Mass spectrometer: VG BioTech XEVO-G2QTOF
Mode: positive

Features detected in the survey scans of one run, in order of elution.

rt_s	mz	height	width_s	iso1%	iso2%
626	255.236	1.5e2	2	-	-
626	134.046	1.2e2	2	-	-
627	131.533	3.2e2	4	-	-
627	267.269	2.1e2	2	-	-
627	163.038	4.4e2	15	-	-
627	186.981	4.1e2	5	-	-
627	223.990	3.8e2	1	-	-
627	147.932	1.6e2	4	-	-
627	110.017	1.4e2	3	-	-
627	297.244	1.3e2	2	-	-
627	195.995	1.1e2	1	-	-
627	450.106	1.3e2	1	-	-
627	355.101	1.7e2	1	-	-
627	85.077	1.1e2	1	-	-
627	255.213	2.3e2	1	-	-
627	648.212	1.5e2	2	-	-
627	101.072	1.3e2	3	-	-
627	132.533	1.2e2	2	-	-
628	142.993	1.3e2	2	-	-
628	256.915	1.2e2	6	-	-
628	148.060	2.0e2	5	-	-
628	140.996	1.7e2	4	-	-
628	279.232	1.1e2	5	-	-
628	284.273	1.2e2	2	-	-
628	449.108	2.9e2	2	-	-
629	112.520	2.5e2	2	-	-
629	188.955	1.5e2	1	-	-
629	255.228	1.5e2	2	-	-
629	223.988	4.4e2	6	-	-
629	141.982	2.3e2	1	-	-
629	182.961	2.3e2	6	-	-
629	99.512	1.1e2	1	-	-
630	284.915	1.6e2	2	-	-
630	113.020	1.1e2	3	-	-
630	267.267	2.0e2	2	-	-
630	141.987	1.9e2	1	-	-
631	130.050	2.4e2	8	-	-
631	186.981	2.5e2	4	-	-
631	132.530	1.4e2	6	-	-
631	148.064	1.2e2	2	-	-
631	284.911	2.4e2	3	-	-
631	158.985	1.2e2	2	-	-
632	163.042	2.9e2	4	-	-
632	355.105	1.9e2	2	-	-
632	147.929	1.3e2	2	-	-
632	223.985	3.3e2	1	-	-
632	188.960	1.3e2	4	-	-
632	149.932	1.9e2	2	-	-
632	148.060	2.3e2	1	-	-
632	130.049	1.5e2	4	-	-
633	158.961	1.2e2	1	-	-
633	156.991	2.4e2	2	-	-
633	140.994	1.4e2	2	-	-
633	92.500	1.2e2	1	-	-
633	255.231	1.5e2	1	-	-
634	131.534	2.5e2	7	-	-
634	449.110	2.7e2	2	-	-
634	284.916	2.3e2	3	-	-
634	91.507	1.6e2	1	-	-
635	186.983	3.2e2	3	-	-
635	182.963	2.2e2	2	-	-
635	353.087	1.4e2	3	-	-
636	140.997	2.1e2	3	-	-
636	267.266	2.0e2	4	-	-
636	156.989	1.8e2	4	-	-
636	85.076	1.3e2	4	-	-
636	109.521	1.8e2	3	-	-
636	149.929	1.2e2	2	-	-
637	255.228	1.4e2	3	-	-
637	147.934	1.4e2	2	-	-
637	279.230	1.1e2	3	-	-
637	141.984	2.3e2	4	-	-
637	102.128	1.1e2	1	-	-
637	284.910	2.0e2	7	-	-
637	101.071	1.5e2	4	-	-
638	281.252	1.2e2	3	-	-
638	171.150	1.2e2	6	-	-
638	91.503	2.5e2	14	-	-
638	286.905	1.3e2	2	-	-
638	465.164	1.2e2	2	-	-
638	182.961	1.9e2	1	-	-
638	128.107	1.3e2	2	-	-
638	149.024	1.2e2	5	-	-
639	132.529	1.5e2	1	-	-
639	85.075	1.5e2	1	-	-
639	165.980	1.3e2	2	-	-
639	188.956	1.6e2	2	-	-
639	101.070	1.4e2	2	-	-
640	223.987	4.0e2	9	-	-
640	186.977	2.0e2	1	-	-
640	190.960	1.3e2	2	-	-
640	113.016	3.4e2	3	-	-
640	160.985	1.7e2	1	-	-
641	284.917	1.4e2	4	-	-
641	256.917	1.1e2	4	-	-
641	174.954	1.4e2	1	-	-
641	195.996	1.4e2	2	-	-
641	223.995	1.1e2	2	-	-
641	224.166	3.7e2	2	-	-
641	141.983	2.5e2	5	-	-
642	283.264	4.1e2	4	-	-
642	267.272	2.1e2	3	-	-
642	188.982	1.4e2	2	-	-
642	188.960	1.3e2	3	-	-
643	140.995	2.3e2	2	-	-
643	182.963	1.5e2	2	-	-
643	156.987	1.7e2	2	-	-
643	174.957	1.6e2	2	-	-
643	142.120	1.2e2	3	-	-
643	163.039	1.8e2	3	-	-
643	224.991	1.6e2	2	-	-
644	91.503	2.9e2	4	-	-
644	147.931	1.7e2	5	-	-
644	354.413	1.2e2	3	-	-
644	156.990	1.9e2	5	-	-
644	186.981	3.6e2	6	-	-
644	132.531	1.3e2	5	-	-
644	112.518	3.4e2	6	-	-
644	284.913	3.0e2	5	-	-
644	267.261	1.7e2	4	-	-
644	178.995	1.2e2	6	-	-
644	240.160	1.2e2	3	-	-
645	163.037	1.8e2	3	-	-
645	148.061	1.4e2	3	-	-
645	89.505	1.2e2	1	-	-
645	110.019	3.8e2	3	-	-
647	195.992	1.4e2	4	-	-
647	142.123	2.8e2	3	-	-
647	225.169	1.9e2	3	-	-
647	354.405	1.6e2	5	-	-
647	130.048	1.3e2	3	-	-
647	182.958	1.2e2	3	-	-
647	89.505	1.1e2	4	-	-
647	223.987	1.9e2	3	-	-
647	90.503	1.9e2	2	-	-
648	171.147	2.5e2	1	-	-
648	190.955	1.5e2	5	-	-
648	90.508	2.8e2	2	-	-
648	279.235	1.2e2	5	-	-
649	249.261	1.3e2	2	-	-
649	284.267	2.6e2	3	-	-
649	101.070	1.8e2	1	-	-
649	240.162	1.4e2	1	-	-
649	297.241	2.7e2	2	-	-
650	635.405	1.6e2	1	-	-
650	139.991	1.2e2	1	-	-
650	85.078	1.4e2	1	-	-
651	723.469	1.1e2	2	-	-
651	635.426	1.5e2	2	-	-
651	591.378	1.1e2	1	-	-
651	109.524	1.4e2	4	-	-
651	109.104	1.4e2	4	-	-
652	227.207	1.6e2	2	-	-
652	163.040	2.5e2	5	-	-
652	465.377	1.6e2	3	-	-
652	110.523	1.4e2	5	-	-
652	225.176	1.4e2	2	-	-
652	447.103	1.3e2	2	-	-
653	614.476	1.8e2	2	-	-
653	182.965	1.7e2	9	-	-
653	144.977	1.6e2	2	-	-
653	111.521	1.6e2	5	-	-
653	466.418	1.8e2	3	-	-
653	509.405	1.8e2	3	-	-
653	109.100	1.4e2	10	-	-
653	504.331	1.4e2	6	-	-
653	225.217	1.1e2	3	-	-
653	526.433	3.0e2	8	-	-
653	570.449	2.2e2	2	-	-
653	282.279	1.9e2	5	-	-
653	263.237	1.8e2	2	-	-
653	373.254	1.7e2	3	-	-
653	445.113	1.6e2	2	-	-
653	723.460	1.4e2	9	-	-
653	157.124	1.3e2	7	-	-
653	299.249	1.3e2	3	-	-
653	249.248	1.2e2	3	-	-
654	249.264	4.5e2	4	-	-
654	591.389	3.1e2	7	40	-
654	226.184	1.9e2	4	-	-
654	253.222	1.2e2	3	-	-
654	170.094	1.2e2	2	-	-
654	459.302	3.2e2	5	-	-
654	265.255	2.5e2	4	-	-
654	89.508	2.3e2	2	-	-
654	635.418	2.0e2	8	-	-
654	371.259	2.0e2	4	-	-
654	553.420	1.4e2	5	-	-
654	181.125	1.2e2	7	-	-
654	297.245	4.4e2	6	-	-
654	421.350	4.3e2	7	-	-
654	112.017	3.6e2	3	-	-
654	249.253	2.9e2	7	-	-
654	614.482	2.7e2	9	-	-
654	679.441	1.2e2	8	-	-
655	297.240	3.9e2	8	-	-
655	438.378	2.6e2	5	-	-
655	227.198	2.4e2	6	-	-
655	635.406	2.4e2	6	-	-
655	679.434	1.8e2	5	-	-
655	123.118	1.4e2	9	-	-
655	213.219	1.4e2	4	-	-
655	269.243	1.3e2	7	-	-
655	139.987	1.2e2	8	-	-
657	503.327	3.1e2	8	-	-
657	235.133	2.4e2	6	-	-
657	352.319	2.1e2	5	31	-
657	151.098	1.9e2	4	-	-
657	293.216	1.6e2	4	-	-
657	439.374	1.4e2	4	-	-
657	715.207	1.4e2	4	-	-
657	482.407	3.9e2	6	-	-
657	109.522	3.3e2	15	-	-
657	149.017	2.6e2	6	-	-
657	465.372	2.4e2	8	-	-
657	295.227	2.1e2	5	-	-
657	373.263	1.8e2	7	-	-
657	89.505	1.7e2	7	-	-
658	255.233	4.5e2	11	-	-
658	547.361	3.0e2	13	-	-
658	297.248	2.5e2	10	-	-
658	371.249	2.0e2	5	-	-
658	357.069	1.7e2	3	-	-
658	158.114	1.7e2	5	-	-
658	321.220	1.4e2	7	-	-
658	223.994	1.3e2	5	-	-
658	279.230	3.7e2	6	-	-
658	415.290	2.7e2	5	-	-
658	549.181	2.1e2	8	-	-
658	195.119	1.8e2	9	-	-
658	394.353	1.7e2	6	-	-
658	104.109	1.6e2	4	-	-
659	333.294	3.8e2	7	-	-
659	112.018	3.3e2	6	-	-
659	503.344	2.7e2	6	-	-
659	265.246	2.2e2	8	-	-
659	109.519	1.9e2	8	-	-
659	199.207	1.7e2	7	-	-
659	279.159	1.6e2	8	-	-
659	466.401	1.2e2	5	-	-
659	136.018	2.2e2	8	-	-
659	422.378	1.9e2	3	-	-
659	354.413	1.8e2	5	-	-
659	245.116	1.6e2	4	-	-
659	235.139	1.5e2	4	-	-
659	528.243	1.4e2	4	-	-
659	271.270	1.3e2	10	-	-
660	438.382	2.5e2	2	-	-
660	158.156	1.4e2	5	-	-
660	95.085	1.2e2	8	-	-
661	268.275	3.5e2	7	-	-
661	153.126	2.8e2	14	-	-
661	90.506	1.8e2	9	-	-
661	130.162	1.4e2	6	-	-
661	227.203	1.2e2	4	-	-
661	356.353	4.0e2	6	-	-
661	146.977	3.1e2	8	-	-
661	191.960	2.3e2	3	-	-
661	265.249	2.1e2	9	-	-
661	223.988	1.6e2	7	-	-
662	391.282	3.2e2	13	-	-
662	89.509	1.5e2	9	-	-
662	282.915	1.1e2	8	-	-
663	187.124	2.6e2	17	-	-
663	110.520	2.1e2	8	-	-
663	425.152	1.5e2	9	-	-
663	363.151	1.3e2	9	-	-
663	509.184	1.1e2	6	-	-
665	158.118	2.9e2	4	-	-
665	563.192	2.8e2	6	-	-
665	279.227	2.8e2	11	-	-
665	200.166	2.7e2	7	-	-
665	289.142	2.5e2	9	-	-
665	367.183	2.2e2	8	-	-
665	102.090	1.6e2	6	-	-
665	181.990	1.2e2	8	-	-
665	235.178	4.0e2	6	-	-
665	100.076	3.2e2	7	-	-
665	611.319	2.9e2	9	-	-
665	254.157	2.5e2	6	-	-
665	151.095	1.3e2	5	-	-
665	212.135	1.2e2	12	-	-
665	427.374	1.2e2	10	-	-
666	282.252	2.2e2	9	-	-
666	635.420	1.8e2	8	-	-
666	612.338	1.4e2	6	-	-
667	282.286	3.1e2	7	-	-
667	309.210	2.5e2	7	-	-
667	371.100	1.8e2	3	-	-
667	409.198	1.6e2	3	-	-
667	143.126	1.2e2	7	-	-
667	305.256	1.2e2	8	-	-
667	295.221	1.7e2	8	-	-
667	391.289	1.4e2	3	-	-
667	102.074	1.2e2	7	-	-
668	189.960	1.8e2	3	-	-
668	345.246	1.5e2	4	-	-
668	198.145	1.5e2	12	-	-
668	591.400	1.2e2	8	-	-
668	184.987	2.1e2	13	-	-
669	236.141	1.8e2	3	-	-
669	591.383	1.4e2	7	-	-
669	226.180	3.8e2	9	-	-
669	241.164	3.1e2	8	-	-
669	297.241	2.8e2	7	-	-
669	89.506	2.7e2	15	-	-
669	282.909	1.6e2	4	-	-
669	181.987	1.5e2	3	-	-
670	351.199	1.9e2	5	-	-
670	397.163	1.4e2	10	-	-
670	158.118	4.0e2	6	-	-
670	139.987	1.2e2	8	-	-
671	283.258	3.8e2	5	-	-
671	281.245	2.9e2	4	-	-
671	565.140	2.0e2	5	-	-
671	592.269	1.8e2	4	-	-
671	195.125	1.4e2	8	-	-
671	284.327	1.2e2	6	-	-
671	186.980	1.2e2	7	-	-
673	112.017	4.2e2	5	-	-
673	153.138	3.9e2	14	-	-
673	207.159	2.6e2	15	-	-
673	241.161	1.8e2	11	-	-
673	282.906	1.2e2	5	-	-
673	564.405	1.2e2	7	-	-
673	109.020	1.1e2	6	-	-
673	141.957	2.8e2	11	-	-
673	335.197	2.7e2	17	-	-
673	540.444	1.8e2	5	-	-
673	184.978	1.4e2	5	-	-
673	565.164	1.1e2	8	-	-
674	235.180	3.0e2	23	25	-
674	112.086	3.0e2	10	-	-
674	236.149	2.3e2	4	-	-
674	449.104	1.4e2	2	-	-
674	349.179	2.1e2	8	-	-
674	391.291	1.8e2	5	-	-
674	473.323	1.1e2	6	-	-
675	235.140	1.4e2	7	-	-
675	130.158	2.8e2	12	-	-
675	142.096	2.3e2	4	-	-
675	267.273	1.2e2	4	-	-
675	172.153	1.1e2	6	-	-
676	158.113	2.7e2	10	-	-
676	104.106	4.0e2	9	-	-
676	153.139	4.0e2	7	-	-
676	143.126	1.2e2	8	-	-
676	180.985	1.2e2	9	-	-
677	351.190	2.5e2	6	-	-
677	251.182	2.1e2	4	-	-
677	233.082	1.4e2	7	-	-
678	367.195	1.4e2	6	-	-
678	207.164	1.2e2	8	-	-
678	210.150	1.3e2	9	-	-
679	254.153	3.4e2	7	-	-
679	279.234	2.0e2	8	-	-
679	279.094	1.8e2	5	-	-
680	565.154	3.0e2	3	-	-
680	335.195	2.8e2	6	-	-
680	349.171	2.6e2	9	-	-
680	170.096	1.8e2	11	-	-
680	283.264	1.8e2	6	-	-
680	381.169	1.4e2	5	-	-
680	399.199	1.1e2	7	-	-
681	202.182	3.6e2	5	-	-
681	393.222	3.1e2	8	-	-
681	142.098	2.5e2	5	-	-
681	365.163	1.9e2	12	-	-
681	363.159	1.8e2	9	-	-
681	102.076	1.6e2	9	-	-
682	349.180	3.9e2	9	-	-
682	393.217	2.5e2	11	-	-
682	236.963	2.4e2	9	-	-
683	525.225	1.2e2	7	-	-
683	153.137	3.6e2	11	-	-
683	289.143	3.6e2	6	-	-
683	646.258	3.5e2	3	-	-
683	367.189	3.3e2	7	-	-
683	183.986	2.0e2	6	-	-
684	281.249	1.4e2	13	-	-
685	610.203	1.1e2	4	-	-
685	141.956	3.3e2	7	-	-
685	182.188	1.2e2	6	-	-
686	226.180	3.3e2	8	-	-
686	335.200	2.3e2	2	-	-
686	86.078	1.7e2	9	-	-
686	565.157	2.7e2	6	-	-
686	351.199	2.0e2	8	-	-
686	631.113	1.5e2	16	-	-
686	200.166	1.5e2	9	-	-
687	104.107	4.0e2	12	-	-
687	234.959	2.0e2	16	-	-
687	381.164	1.5e2	5	-	-
688	184.985	3.6e2	8	-	-
688	275.123	1.3e2	8	-	-
689	284.297	2.9e2	7	-	-
689	279.163	2.6e2	5	-	-
689	534.331	2.6e2	7	-	-
689	112.017	2.3e2	4	-	-
689	409.161	2.2e2	16	-	-
